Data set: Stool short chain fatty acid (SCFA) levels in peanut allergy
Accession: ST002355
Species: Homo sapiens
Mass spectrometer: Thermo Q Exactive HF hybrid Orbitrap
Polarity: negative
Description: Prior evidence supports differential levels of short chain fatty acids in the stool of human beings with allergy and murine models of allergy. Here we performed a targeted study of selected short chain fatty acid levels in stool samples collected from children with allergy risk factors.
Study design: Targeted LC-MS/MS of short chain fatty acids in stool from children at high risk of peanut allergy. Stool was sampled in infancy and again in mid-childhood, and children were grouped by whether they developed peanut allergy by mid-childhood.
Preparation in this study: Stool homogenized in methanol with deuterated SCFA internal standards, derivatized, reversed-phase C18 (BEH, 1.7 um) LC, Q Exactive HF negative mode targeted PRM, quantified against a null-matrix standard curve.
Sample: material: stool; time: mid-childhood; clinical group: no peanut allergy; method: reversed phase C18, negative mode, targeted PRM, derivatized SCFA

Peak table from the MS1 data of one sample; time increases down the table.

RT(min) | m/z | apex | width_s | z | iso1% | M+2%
8.38 | 315.1916 | 1.3e4 | 3 | - | - | -
8.38 | 429.8602 | 6.1e3 | 8 | - | - | -
8.38 | 418.1991 | 6.4e3 | 2 | - | - | -
8.38 | 185.0225 | 5.6e3 | 2 | - | - | -
8.39 | 229.9010 | 5.7e3 | 2 | - | - | -
8.39 | 253.9552 | 2.3e4 | 59 | - | - | -
8.39 | 385.9764 | 1.1e4 | 3 | - | - | -
8.39 | 227.0110 | 7.1e3 | 6 | - | - | -
8.39 | 155.9307 | 5.8e3 | 7 | - | - | -
8.40 | 235.8623 | 2.1e4 | 8 | - | - | -
8.40 | 338.0999 | 2.1e4 | 4 | - | - | -
8.40 | 174.9969 | 9.3e3 | 16 | - | - | -
8.40 | 369.0194 | 6.9e3 | 15 | - | - | -
8.40 | 339.9088 | 6.3e3 | 6 | - | - | -
8.40 | 287.9129 | 5.7e3 | 2 | - | - | -
8.40 | 201.1129 | 1.3e4 | 10 | - | - | -
8.40 | 191.0193 | 6.9e3 | 2 | - | - | -
8.40 | 207.8779 | 6.8e3 | 9 | - | - | -
8.40 | 363.0091 | 7.0e3 | 8 | - | - | -
8.41 | 333.8986 | 7.9e3 | 27 | - | - | -
8.41 | 417.1171 | 1.7e4 | 2 | - | - | -
8.41 | 324.1205 | 1.0e4 | 2 | - | - | -
8.42 | 170.9867 | 1.2e4 | 2 | - | - | -
8.42 | 168.8356 | 1.2e4 | 57 | - | - | -
8.42 | 185.0062 | 7.1e3 | 15 | - | - | -
8.42 | 317.0432 | 6.6e3 | 12 | - | - | -
8.42 | 238.0469 | 1.8e4 | 7 | - | - | -
8.42 | 171.0656 | 7.0e3 | 13 | - | - | -
8.42 | 295.0413 | 5.9e3 | 6 | - | - | -
8.42 | 222.9834 | 5.7e3 | 2 | - | - | -
8.43 | 388.1712 | 1.3e4 | 3 | - | - | -
8.43 | 385.1523 | 1.1e4 | 3 | - | - | -
8.43 | 351.0454 | 6.3e3 | 3 | - | - | -
8.43 | 236.0019 | 5.8e3 | 8 | - | - | -
8.43 | 239.0924 | 2.3e4 | 12 | - | - | -
8.43 | 221.9027 | 8.6e3 | 29 | - | - | -
8.43 | 227.0310 | 8.0e3 | 22 | - | - | -
8.43 | 496.1733 | 1.5e4 | 3 | - | - | -
8.43 | 208.0725 | 1.2e4 | 13 | - | - | -
8.44 | 170.8326 | 1.7e4 | 59 | - | - | -
8.44 | 166.9261 | 1.1e4 | 57 | - | - | -
8.44 | 183.0069 | 8.3e3 | 19 | - | - | -
8.44 | 363.0952 | 1.3e4 | 3 | - | - | -
8.44 | 170.9866 | 9.2e3 | 1 | - | - | -
8.44 | 222.8991 | 5.9e3 | 3 | - | - | -
8.44 | 342.0078 | 5.7e3 | 3 | - | - | -
8.45 | 255.8223 | 3.3e4 | 59 | - | - | -
8.45 | 336.0761 | 1.4e4 | 3 | - | - | -
8.45 | 352.0791 | 1.4e4 | 2 | - | - | -
8.45 | 265.1084 | 8.0e3 | 8 | - | - | -
8.45 | 150.9460 | 7.4e3 | 26 | - | - | -
8.45 | 343.0226 | 7.3e3 | 4 | - | - | -
8.45 | 214.0484 | 6.4e3 | 2 | - | - | -
8.45 | 228.9085 | 5.9e3 | 4 | - | - | -
8.45 | 307.0767 | 1.1e4 | 3 | - | - | -
8.45 | 260.0046 | 5.6e3 | 5 | - | - | -
8.46 | 403.8789 | 9.5e3 | 35 | - | - | -
8.46 | 162.9981 | 7.4e3 | 15 | - | - | -
8.46 | 175.0181 | 5.7e3 | 3 | - | - | -
8.47 | 222.9109 | 6.7e3 | 13 | - | - | -
8.47 | 225.9156 | 6.0e3 | 10 | - | - | -
8.47 | 235.9907 | 2.2e4 | 7 | - | - | -
8.47 | 197.9628 | 1.9e4 | 61 | - | - | -
8.47 | 154.9954 | 8.2e3 | 34 | - | - | -
8.47 | 275.9063 | 7.3e3 | 16 | - | - | -
8.47 | 288.9369 | 6.5e3 | 3 | - | - | -
8.47 | 377.0083 | 5.9e3 | 3 | - | - | -
8.47 | 307.1416 | 1.5e4 | 3 | - | - | -
8.47 | 297.0170 | 8.2e3 | 6 | - | - | -
8.47 | 207.9844 | 7.0e3 | 6 | - | - | -
8.47 | 411.0105 | 6.8e3 | 14 | - | - | -
8.47 | 350.0129 | 5.7e3 | 3 | - | - | -
8.48 | 170.9864 | 9.3e3 | 3 | - | - | -
8.48 | 310.1605 | 6.7e3 | 1 | - | - | -
8.48 | 186.9290 | 6.7e3 | 17 | - | - | -
8.49 | 288.9917 | 1.8e4 | 46 | - | - | -
8.49 | 339.9088 | 6.3e3 | 6 | - | - | -
8.49 | 151.0392 | 5.8e3 | 8 | - | - | -
8.49 | 314.8511 | 5.8e3 | 2 | - | - | -
8.50 | 189.9207 | 1.4e4 | 59 | - | - | -
8.50 | 305.9181 | 7.8e3 | 4 | - | - | -
8.50 | 409.0146 | 6.6e3 | 5 | - | - | -
8.50 | 214.0484 | 6.0e3 | 3 | - | - | -
8.50 | 294.1100 | 2.7e4 | 3 | - | - | -
8.50 | 488.8292 | 7.2e3 | 15 | - | - | -
8.51 | 265.9109 | 1.9e4 | 60 | - | - | -
8.51 | 170.9868 | 1.0e4 | 3 | - | - | -
8.51 | 314.8744 | 6.9e3 | 9 | - | - | -
8.51 | 317.8307 | 6.8e3 | 12 | - | - | -
8.51 | 375.0291 | 6.6e3 | 8 | - | - | -
8.51 | 235.8610 | 2.1e4 | 4 | - | - | -
8.51 | 174.9981 | 8.2e3 | 3 | - | - | -
8.51 | 153.0160 | 7.1e3 | 3 | - | - | -
8.52 | 196.9215 | 1.8e4 | 61 | - | - | -
8.52 | 365.0084 | 7.1e3 | 2 | - | - | -
8.52 | 207.8773 | 6.8e3 | 3 | - | - | -
8.52 | 429.8601 | 5.9e3 | 5 | - | - | -
8.52 | 310.9965 | 7.2e3 | 25 | - | - | -
8.52 | 155.8648 | 6.7e3 | 4 | - | - | -
8.52 | 352.8725 | 6.2e3 | 4 | - | - | -
8.52 | 267.0064 | 6.1e3 | 4 | - | - | -
8.52 | 218.8537 | 5.9e3 | 5 | - | - | -
8.53 | 154.9228 | 2.2e4 | 62 | - | - | -
8.53 | 255.0063 | 6.9e3 | 6 | - | - | -
8.53 | 213.1130 | 6.6e3 | 1 | - | - | -
8.53 | 213.8729 | 5.9e3 | 7 | - | - | -
8.53 | 334.9977 | 1.8e4 | 61 | - | - | -
8.53 | 219.0050 | 5.8e3 | 3 | - | - | -
8.54 | 314.8511 | 6.3e3 | 5 | - | - | -
8.54 | 265.8512 | 2.8e4 | 60 | - | - | -
8.54 | 231.0088 | 8.0e3 | 12 | - | - | -
8.54 | 433.8718 | 7.6e3 | 28 | - | - | -
8.54 | 295.0413 | 5.9e3 | 4 | - | - | -
8.55 | 200.9192 | 7.8e3 | 9 | - | - | -
8.55 | 227.9667 | 7.3e3 | 11 | - | - | -
8.56 | 235.8626 | 2.1e4 | 3 | - | - | -
8.56 | 162.8383 | 1.2e4 | 31 | - | - | -
8.56 | 212.9979 | 8.2e3 | 36 | - | - | -
8.56 | 207.8781 | 7.3e3 | 2 | - | - | -
8.56 | 325.9015 | 7.3e3 | 7 | - | - | -
8.56 | 424.8187 | 6.5e3 | 7 | - | - | -
8.56 | 156.8940 | 1.1e4 | 60 | - | - | -
8.56 | 215.0134 | 7.0e3 | 4 | - | - | -
8.57 | 209.0850 | 8.0e3 | 2 | - | - | -
8.57 | 261.8927 | 8.0e3 | 12 | - | - | -
8.57 | 202.9970 | 6.0e3 | 2 | - | - | -
8.57 | 273.0773 | 1.0e4 | 2 | - | - | -
8.57 | 227.0112 | 7.4e3 | 14 | - | - | -
8.57 | 429.8603 | 6.1e3 | 5 | - | - | -
8.58 | 324.0173 | 8.9e3 | 41 | - | - | -
8.58 | 259.9340 | 7.4e3 | 23 | - | - | -
8.58 | 229.9010 | 6.0e3 | 3 | - | - | -
8.58 | 322.8872 | 8.6e3 | 32 | - | - | -
8.58 | 226.9004 | 7.3e3 | 9 | - | - | -
8.58 | 207.9841 | 6.7e3 | 6 | - | - | -
8.58 | 207.0083 | 5.7e3 | 3 | - | - | -
8.58 | 436.8777 | 5.6e3 | 3 | - | - | -
8.59 | 349.9379 | 2.2e4 | 59 | - | - | -
8.59 | 235.9903 | 2.1e4 | 5 | - | - | -
8.59 | 218.9885 | 1.9e4 | 52 | - | - | -
8.59 | 181.0112 | 7.0e3 | 3 | - | - | -
8.59 | 235.8509 | 5.7e3 | 7 | - | - | -
8.59 | 367.0202 | 8.6e3 | 7 | - | - | -
8.59 | 405.0009 | 5.7e3 | 2 | - | - | -
8.59 | 318.8753 | 5.6e3 | 3 | - | - | -
8.60 | 433.2812 | 1.6e4 | 4 | - | - | -
8.60 | 242.8747 | 6.5e3 | 3 | - | - | -
8.60 | 295.0213 | 7.9e3 | 18 | - | - | -
8.60 | 380.2377 | 6.1e3 | 8 | - | - | -
8.61 | 255.0063 | 9.0e3 | 12 | - | - | -
8.61 | 325.9014 | 6.7e3 | 14 | - | - | -
8.61 | 288.9369 | 5.6e3 | 2 | - | - | -
8.61 | 255.0098 | 5.8e3 | 3 | - | - | -
8.62 | 481.0135 | 5.6e3 | 3 | - | - | -
8.62 | 199.8046 | 1.4e4 | 58 | - | - | -
8.62 | 325.8625 | 1.2e4 | 59 | - | - | -
8.62 | 235.0035 | 7.4e3 | 11 | - | - | -
8.63 | 456.1280 | 9.9e3 | 2 | - | - | -
8.63 | 218.9632 | 5.6e3 | 4 | - | - | -
8.63 | 178.0504 | 1.3e4 | 59 | - | - | -
8.63 | 176.8835 | 1.0e4 | 58 | - | - | -
8.63 | 223.0915 | 6.8e3 | 4 | - | - | -
8.63 | 373.1563 | 6.8e3 | 2 | - | - | -
8.63 | 317.8307 | 6.4e3 | 9 | - | - | -
8.63 | 194.0567 | 6.0e3 | 11 | - | - | -
8.64 | 379.2343 | 3.0e4 | 14 | - | - | -
8.64 | 209.9186 | 5.7e3 | 5 | - | - | -
8.64 | 235.8618 | 2.1e4 | 7 | - | - | -
8.64 | 164.9962 | 8.4e3 | 24 | - | - | -
8.64 | 423.0834 | 6.2e3 | 1 | - | - | -
8.64 | 159.9811 | 1.1e4 | 57 | - | - | -
8.64 | 343.0226 | 7.8e3 | 11 | - | - | -
8.64 | 207.8777 | 6.8e3 | 7 | - | - | -
8.64 | 158.8923 | 5.9e3 | 6 | - | - | -
8.64 | 333.0548 | 5.7e3 | 4 | - | - | -
8.65 | 173.8285 | 2.2e4 | 57 | - | - | -
8.65 | 200.9192 | 6.7e3 | 11 | - | - | -
8.65 | 218.8536 | 5.8e3 | 3 | - | - | -
8.65 | 288.9369 | 6.2e3 | 1 | - | - | -
8.65 | 297.0169 | 6.2e3 | 5 | - | - | -
8.65 | 325.0968 | 6.1e3 | 5 | - | - | -
8.65 | 385.0310 | 5.8e3 | 1 | - | - | -
8.66 | 301.0319 | 9.4e3 | 58 | - | - | -
8.66 | 241.1324 | 9.2e3 | 4 | - | - | -
8.66 | 252.9943 | 7.3e3 | 17 | - | - | -
8.66 | 352.8726 | 7.0e3 | 6 | - | - | -
8.66 | 183.0068 | 7.0e3 | 7 | - | - | -
8.66 | 226.9007 | 7.0e3 | 15 | - | - | -
8.66 | 260.9805 | 7.0e3 | 2 | - | - | -
8.66 | 181.0112 | 6.0e3 | 3 | - | - | -
8.66 | 277.0097 | 5.6e3 | 3 | - | - | -
8.67 | 233.0243 | 5.8e3 | 7 | - | - | -
8.67 | 304.9177 | 1.0e4 | 58 | - | - | -
8.67 | 275.9063 | 7.4e3 | 13 | - | - | -
8.68 | 307.8909 | 7.9e3 | 10 | - | - | -
8.68 | 183.0066 | 7.4e3 | 2 | - | - | -
8.68 | 297.8980 | 6.8e3 | 2 | - | - | -
8.68 | 245.0047 | 6.4e3 | 2 | - | - | -
8.68 | 382.9990 | 6.3e3 | 7 | - | - | -
8.68 | 170.9868 | 1.1e4 | 11 | - | - | -
8.68 | 286.9126 | 8.0e3 | 16 | - | - | -
8.68 | 307.8752 | 7.9e3 | 27 | - | - | -
8.68 | 343.9065 | 6.4e3 | 5 | - | - | -
8.68 | 155.9307 | 6.2e3 | 5 | - | - | -
8.68 | 367.0402 | 5.6e3 | 3 | - | - | -
8.69 | 228.9028 | 8.6e3 | 32 | - | - | -
8.69 | 235.9903 | 2.1e4 | 8 | - | - | -
8.69 | 207.0048 | 8.3e3 | 8 | - | - | -
8.69 | 249.9639 | 7.7e3 | 5 | - | - | -
8.69 | 207.9842 | 6.8e3 | 6 | - | - | -
8.69 | 168.9911 | 6.5e3 | 4 | - | - | -
8.69 | 343.0027 | 6.3e3 | 4 | - | - | -
8.69 | 314.8744 | 6.0e3 | 3 | - | - | -
8.69 | 451.0232 | 5.7e3 | 2 | - | - | -
8.70 | 215.0134 | 8.2e3 | 15 | - | - | -
8.70 | 185.0062 | 6.3e3 | 8 | - | - | -
8.71 | 202.9970 | 6.3e3 | 4 | - | - | -
8.71 | 273.0007 | 5.7e3 | 4 | - | - | -
8.71 | 223.9020 | 1.2e4 | 59 | - | - | -
8.71 | 244.0987 | 8.2e3 | 3 | - | - | -
8.71 | 186.8875 | 6.0e3 | 4 | - | - | -
8.72 | 249.0193 | 8.2e3 | 48 | - | - | -
8.72 | 405.0008 | 6.0e3 | 2 | - | - | -
8.73 | 356.0237 | 8.5e3 | 10 | - | - | -
8.73 | 154.9179 | 6.6e3 | 7 | - | - | -
8.73 | 174.9969 | 8.2e3 | 9 | - | - | -
8.73 | 333.9385 | 8.0e3 | 35 | - | - | -
8.73 | 269.0021 | 7.9e3 | 2 | - | - | -
8.73 | 386.1193 | 7.4e3 | 1 | - | - | -
8.73 | 261.8926 | 6.5e3 | 3 | - | - | -
8.74 | 488.8293 | 7.2e3 | 9 | - | - | -
8.74 | 183.0068 | 6.9e3 | 4 | - | - | -
8.74 | 214.0484 | 6.2e3 | 4 | - | - | -
8.74 | 305.9181 | 6.0e3 | 13 | - | - | -
8.74 | 195.0049 | 5.8e3 | 2 | - | - | -
8.74 | 415.0218 | 7.0e3 | 3 | - | - | -
8.74 | 225.9156 | 6.7e3 | 4 | - | - | -
8.75 | 268.9860 | 3.1e4 | 18 | - | - | -
8.75 | 166.9072 | 7.6e3 | 12 | - | - | -
8.75 | 229.9010 | 6.3e3 | 6 | - | - | -
8.75 | 295.0412 | 5.8e3 | 3 | - | - | -
8.75 | 333.8985 | 6.1e3 | 7 | - | - | -
8.75 | 233.0243 | 5.8e3 | 3 | - | - | -
8.75 | 190.9932 | 2.2e4 | 6 | - | - | -
8.75 | 327.9923 | 7.3e3 | 3 | - | - | -
8.75 | 186.9290 | 6.5e3 | 6 | - | - | -
8.75 | 477.0387 | 6.2e3 | 4 | - | - | -
8.75 | 433.0123 | 5.9e3 | 2 | - | - | -
8.76 | 217.0292 | 8.8e3 | 31 | - | - | -
8.76 | 424.8188 | 8.0e3 | 5 | - | - | -
8.76 | 375.0290 | 6.6e3 | 4 | - | - | -
8.76 | 242.8747 | 6.6e3 | 5 | - | - | -
8.76 | 260.0047 | 6.6e3 | 2 | - | - | -
8.76 | 194.0567 | 6.0e3 | 1 | - | - | -
8.77 | 235.8617 | 2.0e4 | 8 | - | - | -
8.77 | 170.9868 | 1.5e4 | 3 | - | - | -
8.77 | 193.0615 | 7.7e3 | 2 | - | - | -
8.77 | 278.9902 | 7.5e3 | 38 | - | - | -
8.77 | 405.0009 | 6.6e3 | 6 | - | - | -
8.77 | 249.9639 | 6.6e3 | 2 | - | - | -
8.77 | 409.0145 | 6.4e3 | 2 | - | - | -
8.77 | 221.9027 | 6.4e3 | 2 | - | - | -
8.77 | 207.8778 | 6.5e3 | 4 | - | - | -
8.78 | 174.9969 | 1.0e4 | 18 | - | - | -
8.78 | 333.0547 | 7.6e3 | 3 | - | - | -
8.78 | 195.0046 | 6.8e3 | 2 | - | - | -
8.78 | 218.8536 | 6.6e3 | 3 | - | - | -
8.78 | 314.8744 | 6.4e3 | 2 | - | - | -
8.78 | 343.9065 | 7.4e3 | 3 | - | - | -
8.78 | 318.8753 | 7.4e3 | 4 | - | - | -
8.78 | 317.8307 | 6.6e3 | 5 | - | - | -
8.78 | 306.9825 | 1.6e4 | 9 | - | - | -
8.78 | 272.8992 | 9.6e3 | 41 | - | - | -
8.78 | 259.9340 | 7.7e3 | 16 | - | - | -
8.78 | 418.9968 | 6.4e3 | 3 | - | - | -
8.78 | 295.8821 | 6.0e3 | 2 | - | - | -
8.79 | 170.9868 | 1.6e4 | 3 | - | - | -
8.79 | 436.8777 | 6.7e3 | 2 | - | - | -
8.79 | 154.9275 | 6.1e3 | 2 | - | - | -
8.79 | 235.8511 | 5.8e3 | 4 | - | - | -
8.79 | 342.8252 | 6.8e3 | 2 | - | - | -
8.79 | 295.0413 | 6.1e3 | 2 | - | - | -
8.79 | 375.0290 | 5.7e3 | 2 | - | - | -
8.80 | 443.8660 | 1.0e4 | 58 | - | - | -
8.80 | 249.9640 | 6.4e3 | 2 | - | - | -
8.80 | 154.9179 | 6.2e3 | 5 | - | - | -
8.80 | 425.0262 | 6.1e3 | 3 | - | - | -
8.80 | 365.7717 | 2.8e4 | 4 | - | - | -
8.80 | 394.8874 | 8.3e3 | 1 | - | - | -
8.80 | 183.0062 | 7.7e3 | 4 | - | - | -
8.80 | 494.7845 | 6.8e3 | 1 | - | - | -
8.80 | 221.9027 | 6.1e3 | 3 | - | - | -
8.80 | 233.9665 | 6.1e3 | 1 | - | - | -
8.80 | 451.0233 | 5.8e3 | 3 | - | - | -
8.81 | 491.1850 | 2.5e4 | 3 | 1 | 34 | -
8.81 | 260.9969 | 9.8e3 | 11 | - | - | -
8.81 | 203.8441 | 9.5e3 | 57 | - | - | -
8.81 | 367.7692 | 7.7e3 | 3 | - | - | -
8.81 | 164.9962 | 7.1e3 | 2 | - | - | -
8.81 | 234.9836 | 6.6e3 | 6 | - | - | -
8.81 | 300.8442 | 6.1e3 | 2 | - | - | -
8.81 | 275.9062 | 5.9e3 | 2 | - | - | -
8.81 | 201.1129 | 5.8e3 | 4 | - | - | -
8.81 | 324.8592 | 6.9e3 | 6 | - | - | -
8.81 | 158.8923 | 6.9e3 | 7 | - | - | -
8.82 | 261.8926 | 6.9e3 | 4 | - | - | -
8.82 | 327.0477 | 6.7e3 | 2 | - | - | -
8.82 | 192.8900 | 5.9e3 | 2 | - | - | -
8.82 | 322.8872 | 8.4e3 | 10 | - | - | -
8.82 | 184.8952 | 7.0e3 | 26 | - | - | -
8.82 | 195.0046 | 6.9e3 | 1 | - | - | -
8.82 | 189.8885 | 6.6e3 | 4 | - | - | -
8.82 | 182.9768 | 6.6e3 | 7 | - | - | -
8.82 | 216.0130 | 6.3e3 | 8 | - | - | -
8.82 | 409.0145 | 5.8e3 | 2 | - | - | -
8.82 | 305.0072 | 2.4e4 | 37 | - | - | -
8.82 | 333.0547 | 6.5e3 | 9 | - | - | -
8.82 | 186.8876 | 6.4e3 | 3 | - | - | -
8.82 | 372.9946 | 5.9e3 | 4 | - | - | -
8.83 | 235.9906 | 2.1e4 | 15 | - | - | -
8.83 | 279.0464 | 5.8e3 | 3 | - | - | -
8.84 | 472.1593 | 1.9e4 | 3 | - | - | -
8.84 | 369.9473 | 8.5e3 | 1 | - | - | -
8.84 | 385.0111 | 7.0e3 | 3 | - | - | -
8.84 | 222.9110 | 7.0e3 | 4 | - | - | -
8.84 | 305.9181 | 5.7e3 | 2 | - | - | -
8.84 | 186.9983 | 5.7e3 | 3 | - | - | -
8.85 | 349.0300 | 8.2e3 | 3 | - | - | -
8.85 | 201.9321 | 7.6e3 | 21 | - | - | -
8.85 | 209.9187 | 5.8e3 | 3 | - | - | -
8.85 | 229.9010 | 6.3e3 | 1 | - | - | -
8.85 | 252.9943 | 7.0e3 | 14 | - | - | -
8.85 | 380.9998 | 7.0e3 | 5 | - | - | -
8.86 | 283.0578 | 6.6e3 | 3 | - | - | -
8.86 | 248.0044 | 1.1e4 | 25 | - | - | -
8.86 | 284.9807 | 6.6e3 | 7 | - | - | -
8.86 | 194.0567 | 6.0e3 | 3 | - | - | -
8.86 | 344.9796 | 5.8e3 | 2 | - | - | -
8.87 | 294.0104 | 1.6e4 | 25 | - | - | -
8.87 | 173.0813 | 7.1e3 | 35 | - | - | -
8.87 | 379.0404 | 6.8e3 | 5 | - | - | -
8.87 | 443.0168 | 6.8e3 | 5 | - | - | -
8.87 | 217.0092 | 6.1e3 | 4 | - | - | -
8.87 | 261.8927 | 5.9e3 | 3 | - | - | -
8.87 | 183.0069 | 7.2e3 | 6 | - | - | -
8.87 | 429.8601 | 6.7e3 | 2 | - | - | -
8.87 | 325.9015 | 6.4e3 | 2 | - | - | -
8.87 | 327.9924 | 5.9e3 | 3 | - | - | -
8.88 | 277.0117 | 1.1e4 | 25 | - | - | -
8.88 | 253.1084 | 7.3e3 | 8 | - | - | -
8.88 | 342.8252 | 7.7e3 | 6 | - | - | -
8.88 | 249.9640 | 7.4e3 | 2 | - | - | -
8.88 | 367.0403 | 6.4e3 | 3 | - | - | -
8.89 | 297.0170 | 7.0e3 | 13 | - | - | -
8.89 | 424.8189 | 6.8e3 | 2 | - | - | -
8.89 | 207.9843 | 6.7e3 | 12 | - | - | -
8.89 | 488.8292 | 6.5e3 | 5 | - | - | -
8.89 | 242.0139 | 5.7e3 | 1 | - | - | -
8.90 | 307.8909 | 7.7e3 | 17 | - | - | -
8.90 | 159.1019 | 7.7e3 | 12 | - | - | -
8.90 | 185.0273 | 6.7e3 | 5 | - | - | -
8.90 | 242.8747 | 6.1e3 | 7 | - | - | -
8.90 | 309.0145 | 5.6e3 | 2 | - | - | -
8.90 | 292.0111 | 7.8e3 | 11 | - | - | -
8.91 | 361.8728 | 1.4e4 | 59 | - | - | -
8.91 | 185.0062 | 6.8e3 | 3 | - | - | -
8.91 | 230.9089 | 8.3e3 | 11 | - | - | -
8.91 | 200.9192 | 7.0e3 | 8 | - | - | -
8.91 | 418.9969 | 6.0e3 | 3 | - | - | -
8.92 | 300.9919 | 1.8e4 | 36 | - | - | -
8.92 | 464.1177 | 2.7e4 | 3 | - | - | -
8.92 | 208.9840 | 1.8e4 | 24 | - | - | -
8.92 | 469.1096 | 1.2e4 | 2 | - | - | -
8.92 | 347.0138 | 9.0e3 | 12 | - | - | -
8.92 | 402.1190 | 6.5e3 | 1 | - | - | -
8.92 | 325.0125 | 6.3e3 | 9 | - | - | -
8.93 | 324.1730 | 2.0e4 | 2 | - | - | -
8.93 | 312.9732 | 1.4e4 | 9 | - | - | -
8.93 | 256.8897 | 6.8e3 | 1 | - | - | -
8.93 | 229.9940 | 9.7e3 | 20 | - | - | -
8.93 | 452.1947 | 7.9e3 | 2 | - | - | -
8.93 | 325.9015 | 7.6e3 | 6 | - | - | -
8.93 | 299.0325 | 6.9e3 | 8 | - | - | -
8.93 | 209.9187 | 6.5e3 | 4 | - | - | -
8.93 | 318.9826 | 6.0e3 | 4 | - | - | -
8.93 | 233.9468 | 8.5e3 | 31 | - | - | -
8.93 | 150.9461 | 7.5e3 | 13 | - | - | -
8.94 | 419.0170 | 6.1e3 | 2 | - | - | -
8.94 | 286.9127 | 7.9e3 | 5 | - | - | -
8.94 | 217.0292 | 6.5e3 | 5 | - | - | -
8.95 | 237.1108 | 1.5e4 | 4 | - | - | -
8.96 | 333.9386 | 7.2e3 | 2 | - | - | -
8.96 | 254.8923 | 6.8e3 | 6 | - | - | -
8.96 | 188.9327 | 7.5e3 | 5 | - | - | -
8.96 | 187.8731 | 7.0e3 | 10 | - | - | -
8.96 | 429.8601 | 6.6e3 | 2 | - | - | -
8.96 | 409.0145 | 6.2e3 | 2 | - | - | -
8.97 | 300.9921 | 1.5e4 | 2 | - | - | -
8.97 | 477.0385 | 8.0e3 | 8 | - | - | -
8.97 | 324.8592 | 5.8e3 | 5 | - | - | -
